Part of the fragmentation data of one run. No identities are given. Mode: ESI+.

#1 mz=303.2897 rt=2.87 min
strong (>30%): 107.070 303.288
medium (5-30%): 85.103 89.062 104.989 164.963 220.967
weak (<5%): 71.087

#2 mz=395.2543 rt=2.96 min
strong (>30%): 395.256
medium (5-30%): 195.119 321.214 335.224 377.340
weak (<5%): 85.068 119.082 128.954 133.068 133.084 137.134 159.114 195.132 196.127 221.224 335.192 339.223 353.236 378.340

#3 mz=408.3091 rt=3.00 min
strong (>30%): 221.174 250.177 266.172 408.309
medium (5-30%): 81.019 94.026 150.088 164.103 178.119 195.121 206.151 220.167 248.160 362.303 406.292
weak (<5%): 122.056 133.088 136.073 165.111 192.135 222.182 236.164 249.172 249.206 294.167 391.344

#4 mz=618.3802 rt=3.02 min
strong (>30%): 88.113 531.275 618.378
medium (5-30%): 88.077 119.085
weak (<5%): 133.063 263.129 337.235 338.238 397.201 411.177 601.530

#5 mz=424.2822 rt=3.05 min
strong (>30%): 237.148 424.282
medium (5-30%): 266.151 323.226 407.337 422.266
weak (<5%): 89.060 96.993 133.085 174.157 180.076 222.126 225.147 236.137 239.145 252.133 252.139 265.142 310.136 341.237 378.278 389.314 389.350 396.385 406.370

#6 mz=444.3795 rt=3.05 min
strong (>30%): 59.062 444.382
weak (<5%): 58.887 88.113 323.222 427.348

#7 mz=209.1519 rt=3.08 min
strong (>30%): 149.023
medium (5-30%): 79.056 121.026 173.135 191.140
weak (<5%): 65.041 107.086 121.113 163.151 192.148

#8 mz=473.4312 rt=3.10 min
strong (>30%): 88.112
medium (5-30%): 88.076 473.430

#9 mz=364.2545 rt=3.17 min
strong (>30%): 323.225 329.295 341.238 347.306
medium (5-30%): 57.073 151.094 255.258 271.263 273.271 327.292 359.246 364.254
weak (<5%): 71.088 72.089 95.086 96.088 97.102 149.022 150.025 236.250 253.251 254.256 328.244 332.295

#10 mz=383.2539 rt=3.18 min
strong (>30%): 323.226 341.237
medium (5-30%): 359.247 383.255
weak (<5%): 301.141

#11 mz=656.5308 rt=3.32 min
strong (>30%): 639.314 639.346 656.531
medium (5-30%): 184.073 583.285 639.506
weak (<5%): 88.113 89.061 133.085 177.112 221.140 266.172 311.292 313.314 354.190 355.201 357.340 415.257 515.313 515.377 526.181 527.188 574.382 582.248 582.282 583.251 596.184 596.361 596.417 615.423 638.308 638.353 654.428

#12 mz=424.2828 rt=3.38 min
strong (>30%): 237.148 323.226 341.236 424.282
medium (5-30%): 96.991 174.148 222.127 265.144 266.148 269.134 364.215 378.284 383.305 406.375 407.340
weak (<5%): 239.149 383.253

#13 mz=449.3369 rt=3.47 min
strong (>30%): 59.062 449.333
medium (5-30%): 389.264 431.366
weak (<5%): 59.084 137.096

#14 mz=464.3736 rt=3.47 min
strong (>30%): 74.098 464.379
medium (5-30%): 171.139 343.017 404.364 423.326 446.367
weak (<5%): 446.379

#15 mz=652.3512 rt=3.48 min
strong (>30%): 652.352
medium (5-30%): 88.113
weak (<5%): 574.727

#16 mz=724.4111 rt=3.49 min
strong (>30%): 88.113 724.410
medium (5-30%): 637.357
weak (<5%): 541.390 689.549

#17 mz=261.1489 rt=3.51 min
strong (>30%): 98.975
medium (5-30%): 99.979 140.001 141.003 141.037 158.994 159.033 160.035 178.045 219.069
weak (<5%): 56.968 57.078 116.983 145.082 155.068 159.993 160.004 201.063 243.099 243.182

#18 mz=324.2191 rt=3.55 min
strong (>30%): 112.076 123.117 146.062 149.023 279.158
medium (5-30%): 69.081 179.179 205.088 264.265
weak (<5%): 69.068 69.073 81.071 85.039 109.099 289.165

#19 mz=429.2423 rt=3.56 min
strong (>30%): 429.241
medium (5-30%): 165.090
weak (<5%): 59.070 88.111 165.103 208.956 296.293 310.282 362.314 380.333

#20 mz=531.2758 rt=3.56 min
strong (>30%): 119.084 531.274
medium (5-30%): 133.065 235.148 397.198 411.178
weak (<5%): 237.161 243.104 263.134 279.120 307.118

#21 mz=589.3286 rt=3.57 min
strong (>30%): 589.329
medium (5-30%): 59.062
weak (<5%): 214.122 425.330 426.333 442.321 553.463 557.430

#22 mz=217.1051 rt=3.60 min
strong (>30%): 217.104
medium (5-30%): 98.975
weak (<5%): 55.057 56.967 111.044 114.928 128.061 131.080 155.068 157.019 159.031 173.088 173.101

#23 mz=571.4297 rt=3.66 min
strong (>30%): 571.432
medium (5-30%): 133.085 413.265 451.351 562.916 563.415
weak (<5%): 59.064 71.088 89.060 117.090 120.087 155.101 169.198 177.112 199.125 221.138 265.165 281.259 283.173 295.690 301.135 321.245 341.339 385.377 428.267 428.763 433.340 436.776 511.292 511.369 529.061 535.095 536.476 554.423 562.951

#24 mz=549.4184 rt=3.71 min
strong (>30%): 549.416
medium (5-30%): 133.085 317.105 489.253 507.267 540.904 541.407
weak (<5%): 57.072 89.060 117.090 119.083 175.098 177.112 204.981 221.138 265.165 280.234 335.116 353.128 377.128 385.369 395.137 406.253 414.762 447.405 477.385 513.189 513.427 514.434 517.420 531.470 531.499 532.279 532.388 532.443 547.328

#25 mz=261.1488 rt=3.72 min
strong (>30%): 98.976 141.007
medium (5-30%): 56.967 99.976 140.002 141.042 145.101 158.012 158.994 159.032 177.043 200.058 201.062 226.118
weak (<5%): 67.052 100.038 160.043 177.061

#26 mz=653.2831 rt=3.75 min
strong (>30%): 653.281
medium (5-30%): 541.157 597.219 636.333
weak (<5%): 196.998 329.099 352.999 385.165 409.063 413.268 485.093 524.196 580.267 593.212 593.418

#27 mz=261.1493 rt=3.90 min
strong (>30%): 98.976 99.979 140.001 141.005 159.030 160.034 201.058
medium (5-30%): 177.004 200.024 200.063
weak (<5%): 107.070 159.998 200.963

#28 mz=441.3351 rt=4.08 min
strong (>30%): 441.335
medium (5-30%): 304.293
weak (<5%): 89.057 95.084 129.054 321.052 321.216 373.346 381.124 405.359 423.362 424.383

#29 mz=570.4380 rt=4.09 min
strong (>30%): 177.090 570.437
medium (5-30%): 133.065 371.207
weak (<5%): 133.084 489.467 510.901 553.476

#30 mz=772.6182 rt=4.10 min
strong (>30%): 772.616
medium (5-30%): 184.073 755.594
weak (<5%): 133.087 177.111 265.166 297.324 341.341 381.425 382.426 385.365 499.349 503.311 612.359 711.586 754.531

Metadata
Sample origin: Homo sapiens
Preparation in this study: Serum lipid extraction.
Run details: clinical group: secondary progressive multiple sclerosis; material: serum; method: LC-QTOF positive mode
Data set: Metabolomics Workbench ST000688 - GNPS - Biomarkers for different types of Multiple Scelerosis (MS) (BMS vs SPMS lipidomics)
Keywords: Metabolomics Workbench, ST000688, MS analysis
